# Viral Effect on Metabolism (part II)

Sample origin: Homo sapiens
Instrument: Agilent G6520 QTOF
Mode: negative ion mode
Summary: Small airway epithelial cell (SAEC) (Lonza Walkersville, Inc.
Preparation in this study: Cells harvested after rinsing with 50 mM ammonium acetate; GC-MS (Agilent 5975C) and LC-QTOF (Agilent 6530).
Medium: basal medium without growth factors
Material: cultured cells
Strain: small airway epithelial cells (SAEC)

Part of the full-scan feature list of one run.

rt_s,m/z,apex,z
1118,336.918,1.7e3,-
1118,406.268,8.1e2,-
1120,210.930,1.1e3,-
1121,143.107,1.4e3,-
1122,582.368,1.5e3,-
1122,347.213,1.1e3,-
1122,780.029,1.0e3,-
1123,356.940,8.0e2,-
1124,334.958,1.3e3,-
1125,234.917,1.7e3,-
1126,631.959,1.0e3,-
1127,361.036,2.1e3,-
1127,400.906,1.6e3,-
1127,637.955,1.1e3,-
1127,439.020,9.3e2,-
1127,375.049,8.0e2,-
1128,440.039,2.0e3,-
1128,234.914,1.8e3,-
1128,328.047,1.1e3,-
1128,621.968,9.0e2,-
1128,290.968,8.9e2,-
1128,463.287,8.9e2,-
1128,347.209,8.3e2,-
1129,529.993,2.0e3,-
1129,134.047,1.5e3,-
1129,891.007,1.4e3,1
1129,660.074,1.1e3,-
1129,897.012,1.1e3,-
1129,868.070,9.9e2,-
1129,607.975,8.4e2,-
1129,487.980,8.1e2,-
1130,463.018,1.5e3,-
1130,448.268,1.1e3,-
1130,508.004,8.3e2,-
1130,612.012,8.2e2,-
1131,558.063,1.6e3,-
1131,541.951,1.0e3,-
1132,290.972,9.1e2,-
1132,339.035,8.2e2,-
1133,247.060,1.3e3,-
1134,195.032,9.3e2,-
1136,396.865,8.1e2,-
1137,229.012,1.1e3,-
1137,208.933,1.1e3,-
1138,461.288,1.4e3,-
1138,625.400,7.9e2,-
1138,260.918,7.8e2,-
1140,247.055,2.0e3,-
1140,249.016,1.6e3,-
1140,609.351,1.4e3,-
1140,235.179,1.1e3,-
1140,419.269,9.5e2,-
1140,288.908,7.9e2,-
1141,431.274,8.1e2,-
1142,583.338,1.1e3,-
1142,436.288,8.6e2,-
1143,210.917,1.4e3,-
1143,477.331,1.3e3,-
1143,347.211,1.1e3,-
1143,192.904,1.0e3,-
1143,188.939,9.5e2,-
1143,132.997,9.3e2,-
1143,742.067,9.2e2,-
1144,473.280,1.9e3,-
1144,174.059,1.6e3,-
1144,204.912,1.4e3,-
1144,297.201,1.0e3,-
1144,418.252,8.7e2,-
1145,281.248,1.4e3,-
1145,807.991,1.1e3,-
1145,605.997,1.1e3,-
1145,882.999,1.1e3,-
1145,624.407,9.0e2,-
1146,167.024,2.0e3,-
1146,397.534,1.9e3,2
1146,489.285,1.2e3,-
1146,487.282,1.0e3,-
1147,253.216,1.7e3,-
1147,241.217,1.4e3,-
1147,337.234,1.3e3,-
1147,183.007,1.2e3,-
1147,305.024,1.1e3,-
1147,475.299,9.8e2,-
1147,325.183,8.9e2,-
1148,234.922,1.3e3,-
1148,365.238,1.3e3,-
1148,359.195,8.6e2,-
1149,364.237,1.8e3,-
1149,397.538,1.4e3,2
1149,940.003,8.7e2,-
1150,450.313,1.6e3,-
1150,249.020,1.5e3,-
1150,448.271,1.2e3,-
1150,1062.019,1.2e3,-
1150,591.335,1.2e3,-
1150,186.984,1.1e3,-
1151,229.015,1.0e3,-
1151,312.988,8.9e2,-
1151,255.024,8.5e2,-
1152,432.265,1.3e3,-
